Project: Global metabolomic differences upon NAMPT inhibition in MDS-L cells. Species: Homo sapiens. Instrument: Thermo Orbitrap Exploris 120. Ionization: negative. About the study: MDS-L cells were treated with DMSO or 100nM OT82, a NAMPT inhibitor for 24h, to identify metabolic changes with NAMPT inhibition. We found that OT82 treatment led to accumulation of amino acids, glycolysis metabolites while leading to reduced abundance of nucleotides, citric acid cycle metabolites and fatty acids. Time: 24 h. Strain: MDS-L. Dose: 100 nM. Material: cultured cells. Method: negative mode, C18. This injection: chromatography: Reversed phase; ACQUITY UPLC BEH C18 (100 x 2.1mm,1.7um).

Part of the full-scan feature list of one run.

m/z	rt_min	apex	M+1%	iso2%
327.254	2.66	4.5e4	-	-
451.325	2.66	4.4e4	-	-
535.349	2.66	4.2e4	-	-
888.565	2.66	4.2e4	-	-
249.985	2.66	4.1e4	-	-
145.039	2.66	3.7e4	-	-
341.270	2.66	3.6e4	-	-
113.061	2.66	3.3e4	-	-
221.067	2.66	3.1e4	-	-
680.478	2.66	3.1e4	-	-
670.300	2.66	8.8e4	-	-
329.161	2.66	4.3e4	-	-
353.306	2.67	4.6e4	-	-
157.872	2.67	4.3e4	-	-
320.190	2.67	4.2e4	-	-
122.024	2.67	3.3e4	-	-
701.540	2.67	4.5e4	-	-
876.506	2.67	4.0e4	-	-
788.544	2.67	3.5e4	-	-
136.863	2.68	1.9e5	-	-
119.933	2.68	7.8e4	-	-
301.129	2.68	5.1e4	-	-
169.087	2.68	4.5e4	-	-
116.907	2.68	3.8e4	-	-
698.472	2.68	3.7e4	-	-
116.893	2.68	3.5e4	-	-
99.926	2.68	2.8e5	-	-
285.098	2.68	5.8e4	-	-
84.009	2.68	4.6e4	-	-
241.996	2.68	4.5e4	-	-
211.134	2.68	4.1e4	-	-
201.040	2.68	4.1e4	-	-
450.297	2.68	3.7e4	-	-
647.306	2.68	3.6e4	-	-
211.061	2.68	3.5e4	-	-
80.002	2.69	3.8e4	-	-
169.834	2.69	8.1e4	-	-
671.298	2.69	4.5e4	-	-
281.249	2.69	3.8e4	-	-
289.093	2.69	3.7e4	-	-
141.924	2.69	5.0e4	-	-
99.045	2.69	4.9e4	-	-
487.268	2.69	4.0e4	-	-
69.009	2.69	3.8e4	-	-
99.009	2.69	3.7e4	-	-
305.023	2.69	3.5e4	-	-
242.176	2.69	3.3e4	-	-
445.248	2.69	3.1e4	-	-
701.594	2.70	2.2e5	51	-
635.474	2.70	9.9e4	46	-
633.528	2.70	8.4e4	-	-
145.027	2.70	4.5e4	-	-
155.035	2.70	3.1e4	-	-
329.160	2.70	2.9e4	-	-
309.205	2.70	2.7e5	-	-
323.190	2.70	7.6e4	-	-
285.160	2.70	7.2e4	-	-
536.406	2.70	5.1e4	-	-
74.025	2.70	3.6e4	-	-
323.090	2.70	3.6e4	-	-
247.082	2.70	3.1e4	-	-
345.155	2.71	4.7e4	-	-
185.045	2.71	4.4e4	-	-
307.195	2.71	3.8e4	-	-
751.548	2.71	3.1e4	-	-
181.018	2.71	3.0e4	-	-
429.108	2.71	1.8e5	25	-
465.085	2.71	7.8e4	-	-
295.189	2.71	5.9e4	-	-
779.571	2.71	3.7e4	-	-
472.258	2.72	3.3e4	-	-
369.268	2.72	3.0e4	-	-
299.259	2.72	7.3e4	-	-
68.002	2.72	4.1e4	-	-
285.134	2.72	3.3e4	-	-
329.249	2.73	2.6e5	31	-
341.270	2.73	1.0e5	-	-
84.009	2.73	4.3e4	-	-
229.145	2.73	4.0e4	-	-
137.024	2.73	3.9e4	-	-
387.294	2.73	3.9e4	-	-
99.926	2.73	2.9e5	-	-
233.103	2.73	4.7e4	-	-
221.067	2.73	4.0e4	-	-
213.186	2.73	3.8e4	-	-
366.221	2.73	3.1e4	-	-
213.113	2.73	3.8e4	-	-
87.020	2.73	3.5e4	-	-
590.267	2.73	3.1e4	-	-
136.863	2.74	2.2e5	-	-
227.129	2.74	5.2e4	-	-
393.313	2.74	3.4e4	-	-
583.513	2.74	2.7e5	44	-
335.221	2.74	1.1e5	-	-
303.109	2.74	4.7e4	-	-
486.273	2.74	3.5e4	-	-
159.919	2.74	3.4e4	-	-
315.109	2.74	3.1e4	-	-
183.066	2.74	3.1e4	-	-
450.297	2.75	4.7e4	-	-
457.318	2.75	4.0e4	-	-
157.872	2.75	3.5e4	-	-
301.217	2.75	5.0e4	-	-
395.293	2.75	4.5e4	-	-
451.325	2.75	3.5e4	-	-
116.964	2.75	3.2e4	-	-
172.958	2.75	3.0e4	-	-
68.996	2.76	3.2e5	-	-
297.243	2.76	8.4e4	-	-
367.269	2.76	6.7e4	-	-
85.004	2.76	4.9e4	-	-
156.997	2.76	4.8e4	-	-
671.351	2.76	4.7e4	-	-
78.959	2.76	4.4e4	-	-
83.050	2.76	4.2e4	-	-
210.044	2.76	3.7e4	-	-
790.560	2.76	3.6e4	-	-
87.045	2.76	3.5e4	-	-
202.970	2.76	3.0e4	-	-
83.025	2.76	3.2e5	-	-
143.991	2.76	2.2e5	-	-
179.035	2.76	5.9e4	-	-
129.976	2.76	5.0e4	-	-
185.045	2.76	4.6e4	-	-
155.866	2.76	4.5e4	-	-
217.108	2.76	4.5e4	-	-
184.916	2.76	4.3e4	-	-
75.009	2.76	4.3e4	-	-
289.129	2.76	4.3e4	-	-
243.160	2.76	4.2e4	-	-
136.893	2.76	4.2e4	-	-
585.360	2.76	3.5e4	-	-
861.550	2.77	2.1e5	-	-
271.082	2.77	5.6e4	-	-
876.506	2.77	5.4e4	-	-
122.025	2.77	4.7e4	-	-
392.283	2.77	4.4e4	-	-
727.610	2.77	4.1e4	-	-
147.019	2.77	4.1e4	-	-
397.333	2.77	4.1e4	-	-
330.292	2.77	3.7e4	-	-
287.150	2.77	3.4e4	-	-
155.071	2.77	5.2e4	-	-
417.211	2.77	4.4e4	-	-
171.832	2.77	4.2e4	-	-
614.563	2.78	6.1e4	-	-
489.269	2.78	4.7e4	-	-
271.228	2.78	5.4e4	-	-
128.933	2.78	4.5e4	-	-
360.193	2.78	4.4e4	-	-
433.336	2.78	4.1e4	-	-
223.798	2.78	3.2e4	-	-
425.258	2.78	3.1e4	-	-
421.148	2.78	3.0e4	-	-
152.002	2.78	5.9e4	-	-
116.951	2.78	3.6e4	-	-
201.040	2.78	3.2e4	-	-
307.195	2.78	3.2e4	-	-
249.078	2.78	2.9e4	-	-
750.544	2.79	9.1e4	28	-
168.034	2.79	4.9e4	-	-
289.093	2.79	4.8e4	-	-
212.979	2.79	4.8e4	-	-
240.081	2.79	4.6e4	-	-
515.282	2.79	4.4e4	-	-
539.326	2.79	4.4e4	-	-
538.377	2.79	4.1e4	-	-
773.533	2.79	3.8e4	-	-
317.161	2.79	3.7e4	-	-
837.542	2.79	3.4e4	-	-
145.087	2.79	3.1e4	-	-
411.348	2.79	5.9e4	-	-
128.942	2.79	5.5e4	-	-
116.893	2.79	5.2e4	-	-
98.025	2.79	4.9e4	-	-
96.009	2.79	4.9e4	-	-
223.028	2.79	4.6e4	-	-
788.544	2.79	4.3e4	-	-
241.996	2.79	4.2e4	-	-
116.963	2.79	3.8e4	-	-
179.056	2.79	3.3e4	-	-
74.025	2.79	3.2e4	-	-
279.233	2.80	2.4e5	15	-
169.087	2.80	4.8e4	-	-
405.286	2.80	3.7e4	-	-
242.176	2.80	3.6e4	-	-
116.965	2.80	3.4e4	-	-
211.060	2.80	3.1e4	-	-
239.060	2.80	1.4e5	-	-
513.355	2.80	4.4e4	-	-
305.023	2.80	3.8e4	-	-
315.109	2.81	3.9e4	-	-
399.975	2.81	3.4e4	-	-
355.264	2.81	5.3e4	-	-
122.976	2.81	4.3e4	-	-
207.012	2.81	4.0e4	-	-
269.212	2.81	4.0e4	-	-
422.328	2.81	3.5e4	-	-
116.972	2.82	1.8e5	-	-
378.294	2.82	5.9e4	-	-
137.024	2.82	3.9e4	-	-
701.539	2.82	3.7e4	-	-
354.204	2.82	3.7e4	-	-
571.513	2.82	3.5e5	38	-
146.962	2.82	5.5e4	-	-
888.568	2.82	3.3e4	-	-
122.024	2.82	3.2e4	-	-
135.044	2.82	3.2e4	-	-
204.973	2.82	6.5e4	-	-
442.266	2.82	4.2e4	-	-
309.205	2.82	4.0e4	-	-
185.045	2.82	3.6e4	-	-
288.778	2.83	3.8e4	-	-
612.331	2.83	3.8e4	-	-
201.040	2.83	3.1e4	-	-
210.044	2.83	2.9e4	-	-
487.268	2.83	5.5e4	-	-
201.113	2.83	5.1e4	-	-
837.541	2.83	4.4e4	-	-
116.944	2.83	3.5e4	-	-
167.071	2.83	3.4e4	-	-
317.124	2.84	4.6e4	-	-
213.113	2.84	3.3e4	-	-
393.313	2.84	3.1e4	-	-
536.406	2.84	4.6e4	-	-
95.952	2.84	4.6e4	-	-
261.098	2.84	4.1e4	-	-
527.253	2.84	3.9e4	-	-
257.139	2.84	3.9e4	-	-
515.282	2.84	3.8e4	-	-
172.958	2.84	3.3e4	-	-
202.906	2.84	3.0e4	-	-
367.270	2.85	7.2e4	-	-
467.232	2.85	3.2e4	-	-
321.210	2.85	4.5e4	-	-
158.911	2.85	3.1e4	-	-
365.246	2.86	1.4e5	-	-
299.259	2.86	1.1e5	-	-
876.506	2.86	4.2e4	-	-
679.546	2.86	3.9e4	-	-
187.134	2.86	3.0e4	-	-
330.292	2.86	2.9e4	-	-
199.098	2.86	5.2e4	-	-
173.118	2.86	4.4e4	-	-
68.002	2.86	4.2e4	-	-
189.077	2.86	3.7e4	-	-
185.045	2.86	3.5e4	-	-
116.905	2.86	3.3e4	-	-
183.066	2.86	3.1e4	-	-
247.082	2.86	2.9e4	-	-
79.018	2.87	3.2e4	-	-
305.249	2.87	5.8e4	-	-
715.609	2.87	4.1e4	-	-
399.975	2.87	3.8e4	-	-
433.333	2.87	3.2e4	-	-
99.926	2.87	3.6e5	-	-
323.220	2.87	1.2e5	-	-
135.043	2.87	5.5e4	-	-
395.293	2.87	4.0e4	-	-
249.153	2.87	3.4e4	-	-
572.516	2.88	1.4e5	-	-
408.269	2.88	5.5e4	-	-
524.276	2.88	4.3e4	-	-
157.872	2.88	3.9e4	-	-
134.047	2.88	3.5e4	-	-
210.044	2.88	3.4e4	-	-
242.995	2.88	3.0e4	-	-
793.580	2.88	3.4e4	-	-
479.356	2.89	3.9e4	-	-
136.991	2.89	3.3e4	-	-
155.866	2.89	4.7e4	-	-
450.297	2.89	4.5e4	-	-
231.051	2.89	4.4e4	-	-
303.109	2.89	3.8e4	-	-
585.360	2.89	3.1e4	-	-
145.087	2.89	3.1e4	-	-
171.832	2.90	4.3e4	-	-
446.170	2.90	4.2e4	-	-
155.035	2.90	3.6e4	-	-
393.312	2.90	3.5e4	-	-
100.926	2.90	3.4e4	-	-
171.030	2.90	3.2e4	-	-
212.911	2.90	3.1e4	-	-
241.996	2.90	5.5e4	-	-
366.222	2.90	5.0e4	-	-
275.114	2.90	3.7e4	-	-
302.073	2.90	3.5e4	-	-
161.936	2.90	3.1e4	-	-
165.056	2.90	3.0e4	-	-
156.912	2.91	6.9e4	-	-
618.485	2.91	3.4e4	-	-
138.020	2.91	3.3e4	-	-
538.377	2.91	3.2e4	-	-
128.933	2.92	3.9e4	-	-
239.093	2.92	3.6e4	-	-
320.190	2.92	3.1e4	-	-
372.294	2.92	3.1e5	23	-
516.391	2.92	1.8e5	-	-
339.327	2.92	9.5e4	-	-
124.002	2.92	7.8e4	-	-
500.278	2.92	7.8e4	-	-
381.337	2.92	7.6e4	-	-
731.436	2.92	4.8e4	-	-
116.912	2.92	4.7e4	-	-
130.957	2.92	3.9e4	-	-
185.045	2.92	3.9e4	-	-
393.171	2.92	3.3e4	-	-
425.364	2.92	3.1e4	-	-
501.398	2.92	5.0e4	-	-
227.129	2.92	3.8e4	-	-
155.071	2.92	3.7e4	-	-
285.134	2.92	3.4e4	-	-
329.161	2.92	3.0e4	-	-
99.926	2.93	2.8e5	-	-
116.972	2.93	1.9e5	-	-
478.390	2.93	7.1e4	-	-
399.097	2.93	5.8e4	-	-
369.268	2.93	4.8e4	-	-
527.253	2.93	4.5e4	-	-
679.547	2.93	4.0e4	-	-
276.054	2.93	3.9e4	-	-
221.067	2.93	3.5e4	-	-
172.958	2.93	3.4e4	-	-
701.539	2.93	3.4e4	-	-
571.326	2.93	3.3e4	-	-
366.346	2.93	3.3e4	-	-
680.478	2.93	3.3e4	-	-
512.290	2.93	2.9e4	-	-
87.009	2.93	2.4e5	-	-
596.348	2.93	5.6e4	-	-
75.009	2.93	3.7e4	-	-
116.950	2.93	3.4e4	-	-
479.356	2.93	3.0e4	-	-
305.249	2.94	8.8e4	-	-
279.164	2.94	4.3e4	-	-
249.078	2.94	3.5e4	-	-
207.012	2.94	2.9e4	-	-
145.027	2.95	4.3e4	-	-
365.343	2.95	9.5e4	-	-
185.045	2.95	3.6e4	-	-
425.258	2.95	3.5e4	-	-
331.264	2.96	1.1e5	-	-
671.297	2.96	4.4e4	-	-
96.020	2.96	2.9e4	-	-
366.221	2.96	4.2e4	-	-
442.266	2.96	3.7e4	-	-
486.274	2.96	3.1e4	-	-
315.181	2.96	2.9e4	-	-
571.326	2.96	4.2e4	-	-
158.911	2.96	4.2e4	-	-
210.044	2.96	3.5e4	-	-
116.909	2.96	3.2e4	-	-
271.082	2.97	4.7e4	-	-
307.195	2.97	4.3e4	-	-
257.067	2.97	3.9e4	-	-
116.945	2.97	3.6e4	-	-
201.041	2.97	3.6e4	-	-
199.170	2.97	3.6e4	-	-
83.050	2.97	3.4e4	-	-
597.528	2.97	1.1e5	36	-
163.040	2.97	6.1e4	-	-
678.552	2.97	5.1e4	-	-
253.217	2.97	5.1e4	-	-
222.125	2.97	4.6e4	-	-
79.018	2.97	4.3e4	-	-
421.148	2.97	3.9e4	-	-
227.056	2.97	3.3e4	-	-
323.090	2.97	2.9e4	-	-
248.582	2.98	8.9e4	-	-
349.236	2.98	6.3e4	-	-
279.233	2.98	3.4e4	-	-
184.916	2.99	3.7e4	-	-
78.959	2.99	3.4e4	-	-
466.310	2.99	3.3e4	-	-
888.567	2.99	3.0e4	-	-
464.375	2.99	2.9e4	-	-
75.009	2.99	4.6e4	-	-
202.906	2.99	3.8e4	-	-
329.161	2.99	3.7e4	-	-
305.023	2.99	3.6e4	-	-
255.197	2.99	3.0e4	-	-
99.009	2.99	2.9e4	-	-
126.905	3.00	6.1e4	-	-
473.283	3.00	5.0e4	-	-
876.506	3.00	4.3e4	-	-
136.893	3.00	4.3e4	-	-
243.160	3.00	4.0e4	-	-
134.047	3.00	3.2e4	-	-
207.012	3.00	4.4e4	-	-
341.270	3.00	4.3e4	-	-
169.087	3.00	3.6e4	-	-
115.950	3.00	3.2e4	-	-
269.212	3.01	3.6e4	-	-
641.591	3.01	4.8e4	-	-
312.299	3.01	4.6e4	-	-
116.964	3.01	4.1e4	-	-
271.082	3.01	3.8e4	-	-
120.931	3.01	3.6e4	-	-
850.491	3.01	3.2e4	-	-
479.356	3.01	3.0e4	-	-
